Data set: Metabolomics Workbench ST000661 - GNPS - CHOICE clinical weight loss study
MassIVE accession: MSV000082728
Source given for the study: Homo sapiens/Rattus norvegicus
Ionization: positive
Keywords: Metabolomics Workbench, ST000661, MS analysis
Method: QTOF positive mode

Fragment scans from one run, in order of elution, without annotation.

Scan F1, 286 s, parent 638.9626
| M/Z | RelativeIntensity [%] |
| ---: | ---: |
| 223.051 | 5 |
| 271.204 | 4 |
| 279.115 | 5 |
| 335.177 | 6 |
| 453.122 | 8 |
| 509.185 | 31 |
| 565.248 | 22 |
| 566.252 | 3 |
| 621.310 | 100 |
| 622.314 | 16 |

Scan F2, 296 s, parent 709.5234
| M/Z | RelativeIntensity [%] |
| ---: | ---: |
| 86.099 | 1 |
| 526.462 | 18 |
| 650.450 | 28 |
| 668.379 | 4 |
| 709.521 | 100 |

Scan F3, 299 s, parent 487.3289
| M/Z | RelativeIntensity [%] |
| ---: | ---: |
| 217.023 | 6 |
| 232.981 | 15 |
| 263.079 | 5 |
| 319.151 | 12 |
| 324.906 | 16 |
| 375.208 | 45 |
| 427.015 | 100 |
| 431.270 | 25 |
| 445.032 | 8 |
| 487.335 | 30 |

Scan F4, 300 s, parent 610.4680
| M/Z | RelativeIntensity [%] |
| ---: | ---: |
| 137.094 | 4 |
| 165.090 | 35 |
| 180.088 | 5 |
| 256.963 | 2 |
| 281.048 | 2 |
| 355.069 | 19 |
| 416.208 | 19 |
| 431.391 | 100 |

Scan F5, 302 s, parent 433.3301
| M/Z | RelativeIntensity [%] |
| ---: | ---: |
| 57.073 | 21 |
| 71.087 | 19 |
| 85.104 | 12 |
| 116.969 | 26 |
| 141.167 | 11 |
| 149.023 | 46 |
| 195.044 | 54 |
| 238.994 | 33 |
| 275.164 | 20 |
| 433.327 | 100 |

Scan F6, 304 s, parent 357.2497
| M/Z | RelativeIntensity [%] |
| ---: | ---: |
| 79.058 | 6 |
| 86.096 | 6 |
| 118.929 | 7 |
| 162.948 | 55 |
| 236.237 | 8 |
| 236.250 | 4 |
| 239.146 | 5 |
| 348.249 | 24 |
| 348.272 | 13 |
| 357.249 | 100 |

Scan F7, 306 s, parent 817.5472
| M/Z | RelativeIntensity [%] |
| ---: | ---: |
| 163.112 | 9 |
| 219.174 | 17 |
| 470.229 | 6 |
| 576.269 | 23 |
| 632.336 | 48 |
| 688.396 | 95 |
| 744.458 | 33 |
| 757.519 | 10 |
| 800.516 | 8 |
| 817.547 | 100 |

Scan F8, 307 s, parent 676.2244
| M/Z | RelativeIntensity [%] |
| ---: | ---: |
| 125.002 | 6 |
| 184.074 | 100 |
| 185.076 | 7 |
| 658.536 | 4 |
| 673.411 | 2 |

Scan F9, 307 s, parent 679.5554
| M/Z | RelativeIntensity [%] |
| ---: | ---: |
| 59.065 | 14 |
| 86.099 | 3 |
| 104.107 | 2 |
| 124.999 | 7 |
| 184.073 | 70 |
| 184.093 | 9 |
| 185.077 | 16 |
| 186.078 | 11 |
| 679.553 | 100 |

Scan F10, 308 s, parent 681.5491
| M/Z | RelativeIntensity [%] |
| ---: | ---: |
| 184.076 | 2 |
| 433.157 | 2 |
| 468.475 | 4 |
| 498.485 | 23 |
| 509.189 | 10 |
| 565.238 | 6 |
| 621.313 | 21 |
| 622.478 | 37 |
| 639.323 | 4 |
| 681.548 | 100 |

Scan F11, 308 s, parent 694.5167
| M/Z | RelativeIntensity [%] |
| ---: | ---: |
| 184.073 | 2 |
| 280.263 | 2 |
| 474.466 | 11 |
| 492.484 | 7 |
| 492.504 | 2 |
| 579.534 | 22 |
| 654.414 | 4 |
| 664.980 | 5 |
| 692.321 | 3 |
| 694.517 | 100 |

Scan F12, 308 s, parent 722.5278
| M/Z | RelativeIntensity [%] |
| ---: | ---: |
| 184.076 | 100 |

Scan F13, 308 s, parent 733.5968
| M/Z | RelativeIntensity [%] |
| ---: | ---: |
| 184.074 | 34 |
| 414.300 | 3 |
| 657.537 | 3 |
| 675.543 | 100 |
| 715.560 | 3 |
| 716.577 | 2 |
| 733.590 | 19 |

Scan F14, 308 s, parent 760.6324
| M/Z | RelativeIntensity [%] |
| ---: | ---: |
| 86.099 | 3 |
| 104.107 | 3 |
| 184.073 | 100 |
| 198.094 | 4 |
| 616.441 | 9 |
| 702.492 | 7 |
| 702.508 | 2 |
| 758.117 | 5 |

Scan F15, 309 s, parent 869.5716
| M/Z | RelativeIntensity [%] |
| ---: | ---: |
| 184.074 | 27 |
| 675.541 | 100 |
| 697.543 | 4 |
| 869.582 | 16 |

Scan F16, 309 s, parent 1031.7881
| M/Z | RelativeIntensity [%] |
| ---: | ---: |
| 104.107 | 1 |
| 327.263 | 1 |
| 341.267 | 1 |
| 416.239 | 2 |
| 694.536 | 2 |
| 697.517 | 1 |
| 1028.506 | 1 |
| 1031.784 | 100 |

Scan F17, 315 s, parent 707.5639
| M/Z | RelativeIntensity [%] |
| ---: | ---: |
| 184.073 | 1 |
| 280.266 | 1 |
| 494.488 | 3 |
| 500.477 | 2 |
| 518.493 | 1 |
| 524.502 | 15 |
| 648.494 | 24 |
| 705.308 | 1 |
| 705.352 | 1 |
| 707.565 | 100 |

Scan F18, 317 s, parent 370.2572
| M/Z | RelativeIntensity [%] |
| ---: | ---: |
| 118.914 | 3 |
| 124.115 | 7 |
| 136.933 | 7 |
| 162.946 | 18 |
| 184.069 | 9 |
| 222.022 | 7 |
| 262.251 | 40 |
| 361.255 | 22 |
| 370.259 | 100 |

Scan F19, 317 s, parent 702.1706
| M/Z | RelativeIntensity [%] |
| ---: | ---: |
| 86.100 | 3 |
| 125.000 | 5 |
| 184.074 | 100 |
| 185.079 | 2 |
| 683.543 | 6 |
| 699.336 | 6 |

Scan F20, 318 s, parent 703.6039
| M/Z | RelativeIntensity [%] |
| ---: | ---: |
| 125.001 | 2 |
| 184.074 | 100 |
| 185.077 | 34 |
| 186.078 | 14 |
| 685.556 | 3 |
| 701.341 | 3 |

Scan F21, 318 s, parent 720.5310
| M/Z | RelativeIntensity [%] |
| ---: | ---: |
| 184.070 | 6 |
| 280.261 | 2 |
| 346.014 | 3 |
| 500.486 | 5 |
| 518.486 | 10 |
| 650.431 | 3 |
| 680.429 | 5 |
| 690.992 | 8 |
| 691.020 | 3 |
| 720.533 | 100 |

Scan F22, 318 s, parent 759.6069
| M/Z | RelativeIntensity [%] |
| ---: | ---: |
| 184.074 | 36 |
| 618.458 | 2 |
| 701.558 | 100 |

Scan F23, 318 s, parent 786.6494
| M/Z | RelativeIntensity [%] |
| ---: | ---: |
| 86.098 | 18 |
| 184.074 | 100 |
| 715.584 | 33 |
| 727.451 | 25 |
| 727.491 | 10 |
| 728.535 | 41 |
| 768.585 | 26 |
| 777.502 | 10 |
| 784.010 | 10 |
| 784.116 | 10 |

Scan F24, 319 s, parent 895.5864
| M/Z | RelativeIntensity [%] |
| ---: | ---: |
| 184.074 | 23 |
| 701.558 | 100 |
| 895.590 | 19 |

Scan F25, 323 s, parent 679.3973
| M/Z | RelativeIntensity [%] |
| ---: | ---: |
| 59.065 | 8 |
| 59.077 | 1 |
| 125.001 | 1 |
| 184.074 | 10 |
| 185.075 | 2 |
| 217.016 | 2 |
| 415.182 | 1 |
| 621.355 | 5 |
| 621.386 | 1 |
| 679.399 | 100 |

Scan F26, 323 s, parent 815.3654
| M/Z | RelativeIntensity [%] |
| ---: | ---: |
| 195.036 | 94 |
| 324.907 | 7 |
| 427.013 | 67 |
| 603.031 | 95 |
| 621.044 | 100 |
| 621.097 | 8 |
| 621.344 | 10 |
| 797.060 | 69 |
| 803.495 | 6 |
| 815.373 | 85 |

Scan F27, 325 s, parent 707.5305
| M/Z | RelativeIntensity [%] |
| ---: | ---: |
| 125.003 | 6 |
| 184.075 | 100 |
| 185.080 | 19 |
| 186.079 | 10 |
| 186.086 | 8 |
| 250.253 | 6 |
| 524.500 | 10 |
| 648.493 | 31 |
| 707.526 | 93 |

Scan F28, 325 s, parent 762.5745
| M/Z | RelativeIntensity [%] |
| ---: | ---: |
| 184.073 | 29 |
| 621.499 | 2 |
| 704.520 | 100 |
| 711.540 | 3 |
| 762.578 | 47 |

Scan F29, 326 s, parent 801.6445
| M/Z | RelativeIntensity [%] |
| ---: | ---: |
| 146.983 | 8 |
| 184.074 | 68 |
| 185.078 | 7 |
| 596.473 | 12 |
| 617.463 | 16 |
| 618.457 | 100 |
| 742.452 | 99 |
| 743.539 | 23 |
| 798.962 | 13 |
| 801.652 | 89 |

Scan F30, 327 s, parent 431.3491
| M/Z | RelativeIntensity [%] |
| ---: | ---: |
| 116.969 | 25 |
| 134.980 | 7 |
| 150.100 | 7 |
| 165.091 | 27 |
| 166.096 | 18 |
| 167.095 | 10 |
| 195.036 | 93 |
| 237.083 | 100 |
| 403.342 | 11 |
| 413.376 | 8 |

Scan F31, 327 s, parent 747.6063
| M/Z | RelativeIntensity [%] |
| ---: | ---: |
| 184.074 | 30 |
| 689.559 | 100 |
| 747.610 | 22 |

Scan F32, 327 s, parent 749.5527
| M/Z | RelativeIntensity [%] |
| ---: | ---: |
| 184.072 | 2 |
| 566.489 | 18 |
| 652.470 | 2 |
| 690.481 | 19 |
| 690.541 | 2 |
| 691.561 | 2 |
| 691.588 | 1 |
| 711.544 | 4 |
| 719.526 | 2 |
| 749.551 | 100 |

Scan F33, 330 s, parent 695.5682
| M/Z | RelativeIntensity [%] |
| ---: | ---: |
| 184.074 | 4 |
| 482.498 | 4 |
| 512.502 | 11 |
| 512.534 | 2 |
| 580.537 | 48 |
| 636.490 | 28 |
| 636.537 | 1 |
| 693.390 | 2 |
| 695.567 | 100 |

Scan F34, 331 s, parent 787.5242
| M/Z | RelativeIntensity [%] |
| ---: | ---: |
| 125.000 | 1 |
| 184.073 | 11 |
| 444.217 | 1 |
| 503.321 | 2 |
| 559.292 | 4 |
| 646.479 | 1 |
| 646.505 | 3 |
| 668.446 | 3 |
| 728.475 | 3 |
| 787.523 | 100 |

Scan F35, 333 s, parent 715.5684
| M/Z | RelativeIntensity [%] |
| ---: | ---: |
| 184.074 | 40 |
| 445.202 | 1 |
| 532.433 | 2 |
| 656.433 | 4 |
| 697.573 | 1 |
| 713.270 | 1 |
| 715.571 | 100 |

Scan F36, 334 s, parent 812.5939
| M/Z | RelativeIntensity [%] |
| ---: | ---: |
| 184.073 | 22 |
| 502.327 | 3 |
| 752.512 | 5 |
| 754.535 | 100 |
| 812.591 | 24 |

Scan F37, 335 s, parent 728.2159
| M/Z | RelativeIntensity [%] |
| ---: | ---: |
| 184.075 | 100 |
| 185.076 | 3 |

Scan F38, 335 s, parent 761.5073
| M/Z | RelativeIntensity [%] |
| ---: | ---: |
| 184.073 | 100 |
| 185.083 | 25 |
| 450.300 | 19 |
| 502.327 | 23 |
| 547.453 | 25 |
| 547.481 | 20 |
| 569.463 | 71 |
| 578.485 | 22 |
| 702.456 | 16 |
| 753.510 | 17 |

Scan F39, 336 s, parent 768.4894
| M/Z | RelativeIntensity [%] |
| ---: | ---: |
| 124.998 | 1 |
| 162.953 | 1 |
| 184.073 | 12 |
| 310.311 | 1 |
| 502.330 | 1 |
| 547.471 | 1 |
| 585.421 | 1 |
| 709.420 | 20 |
| 766.090 | 2 |
| 768.494 | 100 |

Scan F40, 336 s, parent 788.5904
| M/Z | RelativeIntensity [%] |
| ---: | ---: |
| 184.073 | 20 |
| 730.538 | 100 |
| 788.586 | 23 |

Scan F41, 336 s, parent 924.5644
| M/Z | RelativeIntensity [%] |
| ---: | ---: |
| 184.074 | 14 |
| 730.537 | 100 |
| 924.567 | 26 |

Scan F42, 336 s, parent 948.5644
| M/Z | RelativeIntensity [%] |
| ---: | ---: |
| 184.075 | 14 |
| 754.536 | 100 |
| 948.572 | 30 |

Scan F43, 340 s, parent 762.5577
| M/Z | RelativeIntensity [%] |
| ---: | ---: |
| 125.001 | 1 |
| 184.074 | 26 |
| 502.321 | 3 |
| 508.334 | 1 |
| 573.489 | 6 |
| 579.499 | 4 |
| 621.487 | 21 |
| 703.497 | 3 |
| 756.551 | 5 |
| 762.556 | 100 |

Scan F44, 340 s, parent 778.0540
| M/Z | RelativeIntensity [%] |
| ---: | ---: |
| 146.987 | 20 |
| 184.067 | 17 |
| 184.075 | 17 |
| 573.491 | 76 |
| 595.478 | 100 |
| 719.542 | 57 |
| 756.537 | 23 |
| 757.565 | 46 |
| 758.558 | 35 |

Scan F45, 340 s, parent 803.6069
| M/Z | RelativeIntensity [%] |
| ---: | ---: |
| 184.074 | 3 |
| 203.144 | 2 |
| 219.175 | 100 |
| 220.178 | 78 |
| 221.181 | 18 |
| 620.472 | 8 |
| 730.469 | 4 |
| 744.465 | 9 |
| 786.530 | 31 |

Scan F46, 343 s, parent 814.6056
| M/Z | RelativeIntensity [%] |
| ---: | ---: |
| 184.073 | 16 |
| 631.470 | 16 |
| 755.465 | 17 |
| 756.553 | 100 |

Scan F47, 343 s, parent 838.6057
| M/Z | RelativeIntensity [%] |
| ---: | ---: |
| 184.074 | 15 |
| 578.523 | 4 |
| 778.521 | 2 |
| 780.552 | 100 |
| 838.604 | 17 |

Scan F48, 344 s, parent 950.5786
| M/Z | RelativeIntensity [%] |
| ---: | ---: |
| 184.073 | 12 |
| 756.553 | 100 |
| 950.580 | 30 |

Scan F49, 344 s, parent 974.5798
| M/Z | RelativeIntensity [%] |
| ---: | ---: |
| 184.074 | 10 |
| 780.553 | 100 |
| 974.585 | 21 |

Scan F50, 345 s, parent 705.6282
| M/Z | RelativeIntensity [%] |
| ---: | ---: |
| 125.000 | 3 |
| 184.074 | 100 |
| 185.077 | 34 |
| 186.078 | 14 |
| 687.571 | 4 |

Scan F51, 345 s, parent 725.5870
| M/Z | RelativeIntensity [%] |
| ---: | ---: |
| 146.983 | 3 |
| 502.499 | 4 |
| 542.491 | 77 |
| 664.396 | 3 |
| 666.482 | 100 |

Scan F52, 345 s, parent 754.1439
| M/Z | RelativeIntensity [%] |
| ---: | ---: |
| 184.073 | 55 |
| 524.306 | 4 |
| 525.308 | 4 |
| 542.487 | 100 |
| 666.484 | 43 |
| 704.579 | 9 |
| 705.599 | 14 |
| 725.550 | 38 |
| 726.566 | 19 |

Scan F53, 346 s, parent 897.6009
| M/Z | RelativeIntensity [%] |
| ---: | ---: |
| 184.073 | 26 |
| 703.573 | 100 |
| 780.563 | 5 |
| 897.605 | 24 |

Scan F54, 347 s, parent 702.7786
| M/Z | RelativeIntensity [%] |
| ---: | ---: |
| 125.000 | 2 |
| 184.073 | 100 |
| 185.074 | 3 |
| 685.557 | 4 |
| 685.587 | 4 |

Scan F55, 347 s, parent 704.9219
| M/Z | RelativeIntensity [%] |
| ---: | ---: |
| 86.099 | 4 |
| 125.001 | 9 |
| 184.074 | 100 |
| 184.856 | 5 |
| 184.970 | 2 |
| 185.076 | 40 |
| 686.567 | 11 |
| 702.346 | 7 |

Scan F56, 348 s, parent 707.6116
| M/Z | RelativeIntensity [%] |
| ---: | ---: |
| 125.001 | 10 |
| 166.063 | 3 |
| 184.073 | 100 |
| 185.076 | 56 |
| 186.077 | 38 |
| 187.080 | 12 |
| 188.082 | 3 |
| 704.582 | 3 |

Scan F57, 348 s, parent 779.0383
| M/Z | RelativeIntensity [%] |
| ---: | ---: |
| 146.984 | 5 |
| 184.072 | 23 |
| 184.081 | 19 |
| 463.217 | 12 |
| 595.473 | 100 |
| 719.432 | 38 |
| 719.466 | 26 |

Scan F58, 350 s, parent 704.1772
| M/Z | RelativeIntensity [%] |
| ---: | ---: |
| 86.099 | 3 |
| 125.001 | 6 |
| 184.074 | 100 |
| 685.563 | 3 |

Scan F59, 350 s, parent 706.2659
| M/Z | RelativeIntensity [%] |
| ---: | ---: |
| 86.097 | 3 |
| 125.001 | 5 |
| 184.073 | 100 |
| 185.076 | 22 |
| 186.079 | 13 |
| 687.567 | 4 |

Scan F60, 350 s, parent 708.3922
| M/Z | RelativeIntensity [%] |
| ---: | ---: |
| 184.073 | 100 |
| 185.073 | 11 |
| 186.076 | 4 |
